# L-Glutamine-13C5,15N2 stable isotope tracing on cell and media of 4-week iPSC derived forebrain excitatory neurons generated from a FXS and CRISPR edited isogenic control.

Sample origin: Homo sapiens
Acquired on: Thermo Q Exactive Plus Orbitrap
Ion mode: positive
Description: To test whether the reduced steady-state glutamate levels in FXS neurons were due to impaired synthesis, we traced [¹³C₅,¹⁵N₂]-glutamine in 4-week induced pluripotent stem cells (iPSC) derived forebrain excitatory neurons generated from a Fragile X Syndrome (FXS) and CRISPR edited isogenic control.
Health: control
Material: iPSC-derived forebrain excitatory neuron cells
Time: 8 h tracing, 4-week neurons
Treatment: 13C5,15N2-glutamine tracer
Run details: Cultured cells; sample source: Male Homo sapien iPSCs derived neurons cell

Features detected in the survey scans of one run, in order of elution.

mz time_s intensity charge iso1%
133.086 848 3.4e4 - -
200.201 849 4.4e4 - -
268.893 849 4.2e4 - -
117.091 849 3.8e4 - -
149.096 849 3.4e4 - -
75.058 850 4.2e4 - -
110.097 850 3.4e4 - -
197.009 852 9.2e4 - -
208.170 852 4.8e4 - -
367.182 853 1.6e5 - -
266.079 853 5.7e4 - -
238.180 853 4.5e4 - -
71.069 853 3.3e4 - -
120.102 855 4.1e4 - -
173.117 855 3.9e4 - -
164.921 855 3.9e4 - -
98.985 855 3.3e4 - -
529.235 856 7.9e4 - -
232.170 858 5.2e4 - -
162.113 858 4.3e4 - -
184.920 858 4.1e4 - -
107.086 858 3.5e4 - -
197.092 858 3.5e4 - -
157.989 859 5.3e4 - -
212.033 859 4.4e4 - -
351.937 861 7.6e4 - -
145.934 861 5.4e4 - -
165.077 861 5.2e4 - -
129.139 861 4.8e4 - -
135.117 861 4.5e4 - -
220.920 861 3.6e4 - -
284.961 862 5.2e4 - -
373.322 862 4.1e4 - -
290.884 862 3.3e4 - -
219.989 863 8.7e4 - -
313.176 863 4.8e4 - -
167.154 863 4.7e4 - -
273.142 863 4.5e4 - -
183.102 863 4.4e4 - -
174.149 863 3.7e4 - -
201.123 863 3.6e4 - -
241.216 863 3.4e4 - -
400.244 865 5.2e4 - -
140.021 865 4.9e4 - -
122.970 865 4.7e4 - -
260.912 865 4.5e4 - -
160.965 865 4.4e4 - -
213.123 866 6.2e4 - -
112.040 866 4.5e4 - -
218.895 866 4.1e4 - -
232.118 868 5.3e4 - -
155.093 868 4.4e4 - -
235.180 868 4.3e4 - -
123.007 868 3.9e4 - -
600.283 868 3.9e4 - -
123.117 868 3.8e4 - -
228.171 868 3.7e4 - -
211.097 868 3.4e4 - -
161.999 869 5.3e4 - -
286.310 869 4.6e4 - -
215.158 869 4.3e4 - -
150.077 869 4.2e4 - -
187.945 869 4.1e4 - -
219.983 869 3.9e4 - -
71.069 869 3.9e4 - -
98.080 871 4.4e4 - -
189.123 871 3.3e4 - -
120.973 872 2.3e5 1 16
181.031 872 1.0e5 - -
230.175 872 4.1e4 - -
126.078 872 4.0e4 - -
209.190 872 3.9e4 - -
186.961 874 7.3e4 - -
195.138 874 5.1e4 - -
337.172 874 4.9e4 - -
206.190 874 4.4e4 - -
141.091 874 3.7e4 - -
185.117 874 3.6e4 - -
203.007 875 7.7e4 - -
121.076 875 5.0e4 - -
180.113 875 4.4e4 - -
172.146 875 4.3e4 - -
163.033 876 9.3e4 - -
115.076 876 4.3e4 - -
179.118 876 4.1e4 - -
195.974 878 7.5e4 - -
126.075 878 3.7e4 - -
191.179 879 5.1e4 - -
133.086 879 5.0e4 - -
160.901 879 4.8e4 - -
136.112 879 4.8e4 - -
326.280 879 4.4e4 - -
389.345 879 3.8e4 - -
160.116 881 5.0e4 - -
142.061 881 4.7e4 - -
192.138 881 4.7e4 - -
119.040 881 4.5e4 - -
97.065 881 4.3e4 - -
365.207 881 4.2e4 - -
202.918 882 7.7e4 - -
290.269 882 5.6e4 - -
149.096 882 5.1e4 - -
141.051 884 1.4e5 - -
213.149 884 4.7e4 - -
176.092 884 4.0e4 - -
124.004 884 3.9e4 - -
429.279 884 3.8e4 - -
116.082 884 3.2e4 - -
167.090 884 3.1e4 - -
279.101 885 5.7e4 - -
182.024 885 5.6e4 - -
161.092 885 5.5e4 - -
226.180 885 4.8e4 - -
135.117 885 4.3e4 - -
180.138 885 3.5e4 - -
195.113 885 3.5e4 - -
173.165 887 5.7e4 - -
191.093 887 5.5e4 - -
286.958 887 5.4e4 - -
165.113 887 4.5e4 - -
237.196 887 4.3e4 - -
260.072 888 4.7e4 - -
256.984 888 4.6e4 - -
171.077 888 4.5e4 - -
71.069 888 4.0e4 - -
235.181 889 5.5e4 - -
184.108 889 4.3e4 - -
291.640 891 6.1e4 - -
120.102 891 5.1e4 - -
140.959 891 3.7e4 - -
90.111 891 3.7e4 - -
214.144 891 3.3e4 - -
84.064 892 5.2e4 - -
164.107 892 4.9e4 - -
182.118 892 4.7e4 - -
251.174 892 4.6e4 - -
185.129 892 4.4e4 - -
273.960 892 4.4e4 - -
582.272 892 4.1e4 - -
199.015 892 3.7e4 - -
254.175 894 5.4e4 - -
187.945 894 4.2e4 - -
123.117 894 4.1e4 - -
201.973 894 4.0e4 - -
137.984 895 1.5e5 - -
198.128 895 5.8e4 - -
75.058 895 5.0e4 - -
212.165 895 4.8e4 - -
112.059 895 4.1e4 - -
173.117 895 3.5e4 - -
112.040 895 3.4e4 - -
117.139 897 5.4e4 - -
326.280 897 4.1e4 - -
151.112 898 5.1e4 - -
200.201 898 5.0e4 - -
183.113 898 4.5e4 - -
133.086 898 4.1e4 - -
159.157 898 3.2e4 - -
211.097 900 4.9e4 - -
302.196 901 6.3e4 - -
141.077 901 5.0e4 - -
170.081 901 4.8e4 - -
175.123 901 4.1e4 - -
225.196 901 4.1e4 - -
188.092 901 4.1e4 - -
98.080 901 3.9e4 - -
121.101 901 3.8e4 - -
251.147 901 3.8e4 - -
246.134 902 5.5e4 - -
200.165 902 5.5e4 - -
181.108 902 5.5e4 - -
110.097 902 4.3e4 - -
196.126 902 4.0e4 - -
180.138 902 4.0e4 - -
284.927 902 3.7e4 - -
186.124 904 4.1e4 - -
112.062 904 3.1e4 - -
84.064 905 4.6e4 - -
194.154 905 4.4e4 - -
179.118 907 5.0e4 - -
178.108 907 4.0e4 - -
316.140 907 3.5e4 - -
157.989 908 5.6e4 - -
145.934 908 5.3e4 - -
127.123 908 5.1e4 - -
383.217 908 4.8e4 - -
115.076 908 4.7e4 - -
212.106 908 4.6e4 - -
235.181 908 4.2e4 - -
600.283 908 4.0e4 - -
238.180 908 4.0e4 - -
150.078 908 3.7e4 - -
254.175 910 5.2e4 - -
129.139 910 4.5e4 - -
212.128 910 4.1e4 - -
252.158 910 4.1e4 - -
208.170 911 5.0e4 - -
274.994 913 5.4e4 - -
582.272 913 3.9e4 - -
180.113 913 3.5e4 - -
